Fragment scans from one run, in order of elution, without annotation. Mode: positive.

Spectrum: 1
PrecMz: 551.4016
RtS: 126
mass: [57.0717,89.0562,115.0510,119.0847,120.0900,133.0836,177.1105,217.1306,219.1255,221.1379,238.1671,265.1398,283.1867,295.1949,309.1258,327.1988,371.2253,379.1053,399.1993,414.1919,415.2526,431.1092,459.2813,491.2290,520.3320,533.2149,534.2858,541.1953,542.8862]
rel_int: [3,3,3,22,12,14,10,3,3,3,3,3,7,5,4,5,14,12,4,6,6,4,12,3,10,5,100,3,34]

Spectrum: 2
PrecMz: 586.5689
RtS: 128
mass: [88.1135,89.0611,102.1290,121.0630,133.0881,163.1173,179.1148,265.1725,277.2188,372.2299,466.2098,568.3875,569.3954]
rel_int: [22,23,18,16,21,15,16,49,20,23,26,14,100]

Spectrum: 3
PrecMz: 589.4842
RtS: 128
mass: [89.0607,121.0643,133.0853,134.0892,165.0901,177.1129,178.1200,209.1166,221.1495,222.1549,265.1770,266.1807,278.2199,333.2782,334.2816,403.2318,404.2348,459.2944,460.2983,515.3570,516.3599,572.4224]
rel_int: [6,5,13,3,6,12,4,4,10,7,4,4,3,5,13,14,24,24,65,5,32,100]

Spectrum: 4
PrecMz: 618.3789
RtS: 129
mass: [87.0456,88.0791,88.1134,89.0605,119.0836,133.0859,177.1118,221.1331,259.1975,265.1622,397.2053,515.3586,531.2769,564.3701,591.3431,592.3561,601.4223,609.3950,609.4376,609.9352,616.3922,618.3733]
rel_int: [1,1,16,1,1,2,1,1,1,1,1,1,7,2,2,1,2,1,3,1,3,100]

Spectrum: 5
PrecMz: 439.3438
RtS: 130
mass: [89.0624,133.0882,239.1501,240.1551,271.1584,422.3436,439.3391]
rel_int: [5,11,100,53,40,30,20]

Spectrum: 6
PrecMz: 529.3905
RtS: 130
mass: [57.0718,89.0594,133.0868,177.1092,259.1994,283.1732,327.2049,371.2285,388.2549,415.2581,476.3224,492.3526,512.3675,520.8759,520.9131,529.3923]
rel_int: [3,9,13,9,4,9,10,11,4,19,12,6,8,89,6,100]

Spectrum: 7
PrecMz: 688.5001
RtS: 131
mass: [113.0954,133.0860,301.2566,503.2899,505.3481,559.3837,576.4008,686.3079,688.5004]
rel_int: [15,1,1,3,1,38,3,1,100]

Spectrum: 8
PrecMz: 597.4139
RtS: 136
mass: [89.0570,133.0802,195.0776,221.1379,239.1037,277.2269,415.2504,468.7660,524.3085,524.3262,532.8405,537.1855,580.3856,588.9034,597.4130]
rel_int: [4,5,4,8,4,3,1,1,2,2,7,4,11,22,100]

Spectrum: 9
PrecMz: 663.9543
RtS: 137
mass: [87.0456,89.0601,131.0708,133.0849,147.0785,165.0865,175.0957,177.1118,219.1234,221.1325,233.1886,235.1274,257.1852,259.2135,277.2054,277.2169,278.2179,283.1804,319.2245,363.2362,397.2368,427.3135,432.2729,433.2939,535.3055,565.3722,576.4131,577.4185,610.4095,621.4353,646.4304,647.4283,654.9338,655.4413,662.3729,663.9532]
rel_int: [4,9,4,13,3,4,5,11,3,7,6,4,3,3,3,9,3,3,9,4,3,5,6,4,11,4,3,5,3,4,5,66,6,8,5,100]

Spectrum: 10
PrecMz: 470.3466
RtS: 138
mass: [88.1123,103.0409,121.0637,165.0883,209.1164,227.1309,267.1183,267.1263,271.1495,285.1349,285.1570,323.1823,341.1864,379.2567,397.2469,397.2750,435.2859,435.3088,470.3463]
rel_int: [1,6,8,2,7,4,6,4,9,18,4,10,6,10,3,3,1,7,100]

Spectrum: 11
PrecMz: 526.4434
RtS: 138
mass: [88.0765,88.1139,100.1174,133.0593,133.0853,141.0207,184.0721,185.0751,186.0791,199.0871,327.1978,509.1799,509.4119]
rel_int: [24,100,10,6,6,3,17,10,11,4,20,20,16]

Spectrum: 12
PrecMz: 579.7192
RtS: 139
mass: [89.0599,101.1232,133.0791,133.0896,147.0815,177.1133,221.1419,233.1848,259.2114,275.2345,277.2214,278.2225,303.2253,309.1898,432.2772,449.2779,450.2591,536.6661,562.3900,562.4259,564.3589,574.0383,574.3707,579.7247]
rel_int: [11,3,14,2,2,11,4,12,13,3,18,14,5,2,8,2,8,9,47,12,9,7,19,100]

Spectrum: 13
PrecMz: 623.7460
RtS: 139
mass: [57.0749,89.0648,100.1130,121.0682,133.0837,135.0899,165.0928,233.1941,259.2027,606.3939,606.4118,606.4357,615.3472,623.7441]
rel_int: [2,5,11,11,11,2,5,6,10,7,11,26,7,100]

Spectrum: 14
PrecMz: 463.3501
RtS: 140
mass: [57.0738,89.0640,446.3238,454.8387]
rel_int: [13,8,54,100]

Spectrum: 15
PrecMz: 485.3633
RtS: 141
mass: [57.0726,89.0622,102.1298,121.0603,133.0869,135.0791,175.0926,221.1350,223.0443,223.0548,239.1515,271.2065,283.1772,305.1502,327.2119,371.2232,388.2513,415.2436,429.1577,429.1742,429.3094,468.3354,476.2888,476.8508]
rel_int: [8,17,5,5,22,6,20,35,7,6,23,12,17,13,36,24,5,40,74,10,10,64,16,100]

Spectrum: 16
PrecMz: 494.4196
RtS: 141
mass: [83.0827,100.1126,434.1615,494.4237]
rel_int: [3,44,11,100]

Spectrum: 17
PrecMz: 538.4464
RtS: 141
mass: [55.0552,83.0853,100.1124,478.2838,538.4457]
rel_int: [1,2,16,1,100]

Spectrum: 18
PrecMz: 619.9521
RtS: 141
mass: [89.0609,133.0840,147.0794,165.0919,175.1009,177.1120,186.1047,221.1386,233.1862,259.1692,265.1635,277.2140,278.2195,321.2457,389.2662,427.3100,444.3223,477.3058,491.2887,515.3638,521.3316,546.8345,559.3820,576.4229,603.4143,610.9225,611.4230]
rel_int: [8,20,5,12,4,13,3,6,5,4,6,30,6,14,3,4,4,10,5,5,14,16,21,6,100,11,14]

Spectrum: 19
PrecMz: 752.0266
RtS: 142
mass: [89.0594,131.0690,133.0867,175.0992,177.1113,221.1389,233.1911,235.1292,277.2146,277.2303,279.1472,303.2352,321.2363,492.3078,515.3542,603.4045,604.4108,648.4332,664.4514,709.5005,735.4920,742.9873]
rel_int: [9,7,34,11,14,7,12,8,20,6,8,7,9,6,8,12,7,7,13,15,100,12]

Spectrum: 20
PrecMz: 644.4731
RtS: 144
mass: [95.0855,113.0963,133.0870,139.1156,175.0983,183.1395,459.2758,515.3542,627.4316,644.4708]
rel_int: [1,10,2,2,2,3,10,24,4,100]

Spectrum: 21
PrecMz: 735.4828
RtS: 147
mass: [89.0609,133.0855,165.0907,177.1116,203.1078,204.1068,209.1122,217.1602,221.1438,277.2184,278.2187,347.2839,348.2940,348.3075,392.3196,605.3881,606.3500,606.3831,606.4068,613.3623,634.4207,643.4253,647.4449,648.4283,648.4484,662.4603,700.4757,717.4293,717.5161,718.5143,726.9611,726.9915,735.4762]
rel_int: [4,8,3,5,10,3,3,3,7,4,3,5,2,5,3,9,3,5,3,3,2,2,4,3,6,3,7,2,11,49,2,3,100]

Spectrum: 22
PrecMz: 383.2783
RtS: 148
mass: [121.0652,130.9325,133.0841,165.0872,165.0954,271.1524,383.2776]
rel_int: [48,9,5,10,7,77,100]

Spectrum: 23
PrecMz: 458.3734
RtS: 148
mass: [89.0605,121.0625,122.0682,133.0861,134.0898,165.0907,166.0935,167.0954,177.1111,178.1182,209.1161,210.1219,211.1218,234.1906,271.1561,272.1553,273.1585,327.2093,327.2238,328.2181,329.2227,384.2828,385.2866,440.3487,441.3502,458.3702]
rel_int: [2,4,3,2,1,2,4,2,1,2,1,1,2,1,10,28,23,1,2,14,20,9,28,2,25,100]

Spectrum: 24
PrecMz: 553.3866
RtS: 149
mass: [57.0657,57.0736,87.0452,89.0622,133.0850,215.1103,239.1012,395.2633,419.1828,424.2267,424.7277,432.7572,459.2803,480.2994,488.8100,493.2646,493.2837,536.3574,544.8782,545.3825,545.3940,553.3857]
rel_int: [2,8,2,4,7,4,7,4,8,2,3,4,4,4,3,3,18,5,46,8,5,100]

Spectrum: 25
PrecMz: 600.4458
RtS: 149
mass: [95.0854,113.0956,133.0892,247.2088,359.1886,415.2625,471.3266,488.3586,582.2291,583.4334,600.4457]
rel_int: [2,26,2,1,1,5,34,4,2,3,100]

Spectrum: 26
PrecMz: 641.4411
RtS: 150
mass: [89.0618,131.0679,133.0833,165.0922,175.0997,177.1154,215.1047,219.1231,233.1858,247.2030,257.1903,275.1951,277.2156,283.2019,300.2043,319.2218,345.2377,388.2590,389.2628,427.2971,432.2773,433.2924,446.2898,459.2929,488.3626,521.3393,548.8799,559.3832,565.3703,576.4046,609.3859,609.4071,614.9064,620.4297,623.9089,641.4395]
rel_int: [2,2,5,2,3,2,2,2,2,4,3,2,7,2,2,2,3,2,2,3,2,2,2,4,2,2,2,2,2,3,2,2,2,6,4,100]

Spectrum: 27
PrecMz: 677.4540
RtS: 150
mass: [57.0721,89.0593,121.0628,131.0706,133.0841,165.0872,175.0999,177.1111,184.0715,199.1054,209.1184,233.1905,247.1910,259.1723,277.2144,334.2724,379.2408,404.2342,492.2758,532.3900,547.3290,547.3438,548.3448,558.1565,560.3928,603.4316,604.4121,617.1642,617.1887,617.2136,660.4434,660.4720,660.5127,668.9348]
rel_int: [7,21,25,15,34,25,34,24,20,18,9,32,20,24,63,12,6,7,11,8,15,23,23,31,31,32,100,24,36,16,75,75,63,59]

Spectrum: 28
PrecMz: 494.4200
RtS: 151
mass: [55.0605,83.0861,100.1125,494.4206]
rel_int: [1,3,21,100]

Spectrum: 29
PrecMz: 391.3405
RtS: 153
mass: [57.0740,71.0841,113.1310,149.0218,167.0310,195.1235,261.1460,279.1655]
rel_int: [4,5,5,100,8,22,3,6]

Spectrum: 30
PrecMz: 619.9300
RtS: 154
mass: [57.0727,87.0450,89.0615,133.0861,175.0959,177.1102,179.1047,227.1260,233.1895,247.2034,271.1499,275.2042,277.2174,279.1554,283.2095,315.1750,319.2201,321.2401,345.2404,363.2540,400.3036,408.2721,433.2958,477.3197,491.2838,495.3279,521.3380,559.3892,571.3916,576.4138,592.9013,601.9109,602.4316,603.4116,609.4039,619.9285]
rel_int: [3,3,4,11,3,6,2,3,4,4,3,3,9,2,2,3,4,3,5,3,2,2,3,5,6,4,6,7,3,5,2,4,4,24,7,100]

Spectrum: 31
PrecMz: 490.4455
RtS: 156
mass: [100.1136,167.1043,235.1917,310.2142,360.2082,361.2174,391.3359,473.3236,473.3409,490.4454]
rel_int: [12,3,1,3,14,31,2,19,37,100]

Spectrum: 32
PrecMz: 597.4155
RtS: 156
mass: [57.0715,87.0421,133.0867,147.0777,161.0939,177.1095,195.1208,215.1101,221.1405,233.1841,239.1488,247.2054,259.2054,275.2131,277.2184,301.2069,315.1834,319.2351,345.2440,363.2550,371.2227,383.2918,388.2554,389.2675,407.2817,432.2858,433.2748,433.2975,504.8539,526.8791,537.2690,548.8635,548.8966,576.4028,579.8864,597.4127]
rel_int: [3,3,4,4,4,3,3,3,3,3,6,4,4,6,6,3,5,4,7,4,3,6,3,10,6,6,3,5,6,4,7,3,3,17,6,100]

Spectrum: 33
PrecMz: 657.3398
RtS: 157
mass: [527.1858,528.1865,581.2399,582.2414,583.2511,584.2494,637.3030,638.3067,639.3138,640.3120,657.3346]
rel_int: [6,7,6,5,11,36,13,8,12,100,26]

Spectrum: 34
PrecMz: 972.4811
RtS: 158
mass: [581.2412,637.3031,638.3076,654.3290,972.4781]
rel_int: [18,100,7,25,14]

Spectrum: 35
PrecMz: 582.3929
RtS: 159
mass: [57.0714,89.0607,133.0875,147.1199,175.0132,239.0453,289.2209,337.0256,338.0291,393.0864,394.0923,413.0426,470.1254,522.2475,525.1545,525.1825,525.2016,526.1863,564.8737,573.8924]
rel_int: [5,4,7,5,5,5,4,33,19,23,15,7,12,4,4,7,5,100,8,8]

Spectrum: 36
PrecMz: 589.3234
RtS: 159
mass: [57.0738,59.0632,121.0655,131.0723,133.0820,165.0912,175.0945,177.1173,178.1218,233.1857,275.2370,277.2136,425.1863,516.3787,520.8067,572.4178,572.4440,589.3242]
rel_int: [6,11,1,2,1,3,1,1,2,2,3,3,6,5,5,6,4,100]

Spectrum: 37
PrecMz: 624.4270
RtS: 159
mass: [57.0695,57.0791,89.0609,121.0609,133.0815,135.0775,147.0773,153.0820,165.0910,175.0926,177.1075,191.1067,221.1416,233.1902,251.1570,275.2312,277.2192,283.1764,297.1780,307.1757,367.7686,427.3092,483.3617,559.8537,560.3616,564.1585,615.9203,624.4219]
rel_int: [1,1,5,1,4,1,1,2,1,1,2,3,1,2,2,1,6,2,2,1,2,1,2,15,7,6,2,100]

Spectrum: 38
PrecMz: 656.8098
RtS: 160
mass: [526.1834,527.1859,581.2451,582.2451,583.2495,637.3043,638.3052,639.3112,640.3118]
rel_int: [5,10,4,10,37,8,3,100,5]

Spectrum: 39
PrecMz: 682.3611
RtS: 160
mass: [277.2133,337.0292,469.1165,525.1577,525.1868,581.2415,637.3023,682.3611]
rel_int: [1,2,1,2,4,17,22,100]

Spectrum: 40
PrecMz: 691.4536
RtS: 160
mass: [57.0726,87.0450,89.0579,121.0635,131.0691,133.0867,147.0812,147.1072,161.0761,163.1117,175.0952,177.1179,191.1110,219.1228,221.1293,221.1550,233.1080,233.1927,259.2088,277.2124,279.1661,293.1129,321.2416,425.2344,560.3299,626.4033,631.2787,659.2801,673.4568,674.4793,674.4999,682.4615,682.9249,682.9366,682.9499,691.4580]
rel_int: [2,2,2,1,1,4,4,1,1,1,2,1,1,2,1,1,1,3,1,3,2,3,1,2,1,2,1,4,1,6,2,2,6,5,4,100]

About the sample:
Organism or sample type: Rattus norvegicus
Treatment: rest (no exercise)
Strain: high capacity runner (HCR)
Material: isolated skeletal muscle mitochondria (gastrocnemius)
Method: positive mode
Dataset: Metabolomics Workbench ST000671 - GNPS - LCR/HCR rat mitochondrial study
